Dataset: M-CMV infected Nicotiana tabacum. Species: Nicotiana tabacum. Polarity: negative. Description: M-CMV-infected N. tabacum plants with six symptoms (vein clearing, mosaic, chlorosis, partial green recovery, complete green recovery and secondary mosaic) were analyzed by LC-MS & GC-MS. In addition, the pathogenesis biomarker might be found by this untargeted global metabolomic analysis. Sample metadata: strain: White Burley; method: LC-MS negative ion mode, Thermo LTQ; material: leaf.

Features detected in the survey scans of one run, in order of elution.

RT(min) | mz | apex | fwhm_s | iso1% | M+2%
6.12 | 928.5 | 1.2e3 | 4 | - | -
6.12 | 228.4 | 1.1e3 | 7 | - | -
6.12 | 882.3 | 9.2e2 | 4 | - | -
6.12 | 590.8 | 8.6e2 | 2 | - | -
6.13 | 925.4 | 3.0e3 | 9 | - | -
6.13 | 750.7 | 2.3e3 | 5 | - | -
6.13 | 368.6 | 2.1e3 | 4 | - | -
6.13 | 94.0 | 1.9e3 | 49 | - | -
6.13 | 134.1 | 1.8e3 | 34 | - | -
6.13 | 170.2 | 1.6e3 | 6 | - | -
6.13 | 395.7 | 1.6e3 | 9 | - | -
6.13 | 624.7 | 1.6e3 | 5 | - | -
6.13 | 201.2 | 1.4e3 | 3 | - | -
6.13 | 897.3 | 1.4e3 | 9 | - | -
6.13 | 182.1 | 1.3e3 | 20 | - | -
6.13 | 867.3 | 1.3e3 | 10 | - | -
6.13 | 856.5 | 1.2e3 | 4 | - | -
6.13 | 931.8 | 1.2e3 | 8 | - | -
6.13 | 188.2 | 1.0e3 | 11 | - | -
6.13 | 214.3 | 1.0e3 | 16 | - | -
6.13 | 220.3 | 8.2e2 | 6 | - | -
6.13 | 727.7 | 7.9e2 | 5 | - | -
6.13 | 484.7 | 7.0e2 | 3 | - | -
6.13 | 825.7 | 3.1e3 | 6 | 46 | -
6.13 | 577.4 | 2.7e3 | 4 | - | -
6.13 | 609.5 | 1.6e3 | 3 | - | -
6.13 | 198.2 | 1.4e3 | 1 | - | -
6.13 | 801.7 | 1.4e3 | 9 | - | -
6.13 | 687.7 | 1.3e3 | 5 | 56 | -
6.13 | 900.5 | 1.2e3 | 4 | - | -
6.13 | 267.3 | 9.4e2 | 7 | - | -
6.14 | 923.2 | 4.2e3 | 8 | - | -
6.14 | 669.5 | 2.4e3 | 6 | - | -
6.14 | 857.7 | 2.0e3 | 5 | - | -
6.14 | 857.0 | 1.9e3 | 7 | - | -
6.14 | 507.0 | 1.7e3 | 3 | - | -
6.14 | 636.3 | 1.6e3 | 3 | - | -
6.14 | 596.3 | 1.5e3 | 4 | - | -
6.14 | 270.5 | 1.3e3 | 14 | - | -
6.15 | 942.8 | 1.9e3 | 7 | - | -
6.15 | 898.4 | 1.6e3 | 3 | - | -
6.15 | 932.8 | 1.4e3 | 4 | - | -
6.15 | 865.5 | 1.2e3 | 4 | - | -
6.15 | 323.4 | 1.1e3 | 6 | - | -
6.15 | 944.8 | 1.0e3 | 6 | - | -
6.15 | 678.8 | 8.0e2 | 9 | - | -
6.16 | 924.2 | 4.2e3 | 6 | - | -
6.16 | 732.7 | 4.0e3 | 24 | - | -
6.16 | 655.6 | 3.0e3 | 3 | - | -
6.16 | 90.1 | 2.9e3 | 7 | - | -
6.16 | 439.5 | 2.1e3 | 4 | - | -
6.16 | 337.6 | 1.9e3 | 3 | - | -
6.16 | 610.5 | 1.9e3 | 6 | - | -
6.16 | 899.0 | 1.9e3 | 4 | - | -
6.16 | 896.0 | 1.6e3 | 8 | - | -
6.16 | 249.2 | 1.5e3 | 17 | - | -
6.16 | 474.6 | 1.3e3 | 7 | - | -
6.16 | 968.5 | 1.2e3 | 9 | - | -
6.16 | 315.2 | 1.2e3 | 7 | - | -
6.16 | 726.9 | 1.1e3 | 3 | - | -
6.16 | 235.3 | 1.1e3 | 8 | - | -
6.16 | 189.1 | 1.1e3 | 26 | - | -
6.16 | 226.3 | 1.1e3 | 8 | - | -
6.16 | 305.3 | 9.4e2 | 9 | - | -
6.16 | 539.7 | 8.6e2 | 4 | - | -
6.16 | 478.5 | 6.8e2 | 3 | - | -
6.16 | 554.6 | 6.5e2 | 5 | - | -
6.16 | 935.4 | 3.5e3 | 8 | - | -
6.16 | 632.9 | 2.6e3 | 7 | 50 | -
6.16 | 913.5 | 1.7e3 | 11 | - | -
6.16 | 425.5 | 1.6e3 | 11 | - | -
6.16 | 692.8 | 1.4e3 | 5 | - | -
6.16 | 804.7 | 1.3e3 | 9 | - | -
6.16 | 880.5 | 1.1e3 | 4 | - | -
6.16 | 919.6 | 1.1e3 | 7 | - | -
6.16 | 950.9 | 6.7e2 | 4 | - | -
6.17 | 829.6 | 1.9e3 | 3 | - | -
6.17 | 670.3 | 1.6e3 | 5 | - | -
6.17 | 507.6 | 1.5e3 | 6 | - | -
6.17 | 881.3 | 1.4e3 | 4 | - | -
6.17 | 549.5 | 1.1e3 | 6 | - | -
6.17 | 620.8 | 1.1e3 | 12 | - | -
6.17 | 396.1 | 1.1e3 | 5 | - | -
6.17 | 335.5 | 1.0e3 | 6 | - | -
6.17 | 441.4 | 9.3e2 | 4 | - | -
6.17 | 547.5 | 9.1e2 | 4 | - | -
6.17 | 736.7 | 7.7e2 | 4 | - | -
6.17 | 483.5 | 6.6e2 | 3 | - | -
6.18 | 397.4 | 2.2e3 | 6 | - | -
6.18 | 351.2 | 2.1e3 | 10 | - | -
6.18 | 505.3 | 1.9e3 | 5 | 52 | -
6.18 | 805.6 | 1.8e3 | 9 | - | -
6.18 | 576.8 | 1.5e3 | 8 | - | -
6.18 | 808.9 | 1.3e3 | 7 | - | -
6.18 | 802.8 | 1.2e3 | 5 | - | -
6.18 | 771.8 | 1.0e3 | 11 | - | -
6.18 | 233.2 | 9.8e2 | 17 | - | -
6.19 | 934.8 | 1.9e3 | 3 | - | -
6.19 | 927.5 | 1.9e3 | 10 | - | -
6.19 | 893.6 | 1.7e3 | 6 | - | -
6.19 | 587.8 | 1.6e3 | 8 | - | -
6.19 | 295.3 | 1.1e3 | 17 | - | -
6.19 | 653.7 | 1.0e3 | 6 | - | -
6.20 | 936.4 | 3.9e3 | 3 | - | -
6.20 | 697.6 | 3.5e3 | 6 | - | -
6.20 | 956.1 | 2.0e3 | 5 | - | -
6.20 | 607.3 | 1.9e3 | 10 | - | -
6.20 | 806.6 | 1.6e3 | 13 | - | -
6.20 | 535.7 | 1.5e3 | 14 | - | -
6.20 | 232.2 | 1.1e3 | 9 | - | -
6.20 | 952.9 | 1.0e3 | 6 | - | -
6.20 | 949.5 | 1.0e3 | 6 | - | -
6.20 | 920.7 | 8.6e2 | 4 | - | -
6.20 | 485.6 | 7.9e2 | 5 | - | -
6.20 | 342.5 | 7.8e2 | 4 | - | -
6.20 | 884.3 | 3.6e3 | 4 | - | -
6.20 | 575.6 | 2.0e3 | 3 | - | -
6.20 | 898.2 | 2.0e3 | 6 | - | -
6.20 | 931.7 | 1.8e3 | 4 | - | -
6.20 | 624.9 | 1.6e3 | 5 | - | -
6.20 | 493.5 | 1.5e3 | 10 | 51 | -
6.20 | 922.6 | 1.5e3 | 2 | - | -
6.20 | 735.6 | 1.3e3 | 4 | - | -
6.20 | 642.4 | 1.1e3 | 3 | - | -
6.20 | 675.7 | 1.1e3 | 8 | - | -
6.20 | 903.7 | 1.0e3 | 5 | - | -
6.20 | 965.4 | 5.8e2 | 5 | - | -
6.21 | 912.4 | 3.9e3 | 12 | 36 | -
6.21 | 381.4 | 1.9e3 | 3 | 42 | -
6.21 | 856.3 | 1.8e3 | 5 | - | -
6.21 | 624.7 | 1.7e3 | 4 | - | -
6.21 | 904.4 | 1.5e3 | 4 | - | -
6.21 | 429.1 | 1.2e3 | 4 | - | -
6.21 | 691.7 | 1.1e3 | 4 | - | -
6.21 | 928.4 | 1.1e3 | 5 | - | -
6.21 | 947.6 | 9.8e2 | 5 | - | -
6.21 | 810.9 | 8.7e2 | 7 | - | -
6.21 | 722.7 | 8.6e2 | 8 | - | -
6.22 | 328.5 | 3.0e3 | 3 | - | -
6.22 | 708.8 | 2.2e3 | 3 | - | -
6.22 | 633.7 | 1.6e3 | 4 | - | -
6.22 | 915.7 | 1.4e3 | 3 | - | -
6.22 | 865.1 | 1.4e3 | 4 | - | -
6.22 | 734.8 | 1.1e3 | 7 | - | -
6.22 | 809.5 | 1.0e3 | 4 | - | -
6.22 | 767.8 | 9.2e2 | 5 | - | -
6.22 | 902.9 | 9.1e2 | 5 | - | -
6.22 | 726.6 | 9.1e2 | 4 | - | -
6.22 | 501.5 | 8.5e2 | 2 | - | -
6.22 | 728.8 | 8.5e2 | 5 | - | -
6.22 | 506.7 | 7.1e2 | 5 | - | -
6.22 | 976.0 | 5.2e2 | 6 | - | -
6.23 | 754.6 | 2.7e3 | 5 | - | -
6.23 | 823.7 | 2.3e3 | 11 | - | -
6.23 | 744.8 | 2.1e3 | 7 | - | -
6.23 | 933.4 | 1.9e3 | 7 | - | -
6.23 | 552.7 | 1.5e3 | 6 | - | -
6.23 | 713.7 | 1.3e3 | 9 | - | -
6.23 | 160.3 | 1.3e3 | 2 | - | -
6.23 | 896.4 | 1.3e3 | 6 | - | -
6.23 | 890.7 | 1.3e3 | 3 | - | -
6.23 | 685.6 | 1.3e3 | 5 | - | -
6.23 | 136.0 | 1.2e3 | 34 | - | -
6.23 | 393.2 | 1.2e3 | 7 | - | -
6.23 | 894.3 | 1.2e3 | 7 | - | -
6.23 | 727.0 | 9.6e2 | 5 | - | -
6.23 | 505.8 | 8.4e2 | 3 | - | -
6.23 | 551.7 | 8.4e2 | 6 | - | -
6.23 | 231.1 | 8.0e2 | 9 | - | -
6.23 | 567.6 | 7.8e2 | 3 | - | -
6.23 | 906.9 | 6.7e2 | 3 | - | -
6.23 | 945.7 | 6.5e2 | 4 | - | -
6.23 | 807.7 | 1.7e3 | 5 | 65 | -
6.23 | 866.7 | 1.4e3 | 2 | - | -
6.23 | 659.1 | 1.4e3 | 5 | - | -
6.23 | 479.6 | 1.3e3 | 4 | - | -
6.23 | 857.4 | 1.3e3 | 2 | - | -
6.23 | 929.3 | 1.3e3 | 5 | - | -
6.23 | 799.7 | 1.1e3 | 8 | - | -
6.23 | 889.5 | 1.0e3 | 6 | - | -
6.23 | 550.9 | 1.0e3 | 3 | - | -
6.24 | 774.4 | 3.9e3 | 2 | - | -
6.24 | 778.9 | 3.8e3 | 3 | - | -
6.24 | 714.6 | 2.6e3 | 3 | 52 | -
6.24 | 813.8 | 1.9e3 | 4 | - | -
6.24 | 892.8 | 1.9e3 | 5 | - | -
6.24 | 841.8 | 1.4e3 | 5 | - | -
6.24 | 930.3 | 1.4e3 | 6 | - | -
6.24 | 766.7 | 1.3e3 | 3 | - | -
6.24 | 852.8 | 1.1e3 | 6 | - | -
6.24 | 554.6 | 1.1e3 | 2 | - | -
6.24 | 523.6 | 1.0e3 | 9 | - | -
6.24 | 916.8 | 6.7e2 | 3 | - | -
6.25 | 753.6 | 3.6e3 | 7 | - | -
6.25 | 683.7 | 2.2e3 | 3 | 60 | -
6.25 | 843.8 | 1.7e3 | 5 | - | -
6.25 | 668.0 | 1.5e3 | 3 | - | -
6.25 | 392.6 | 1.1e3 | 8 | - | -
6.25 | 853.6 | 1.0e3 | 1 | - | -
6.25 | 128.0 | 8.8e2 | 4 | - | -
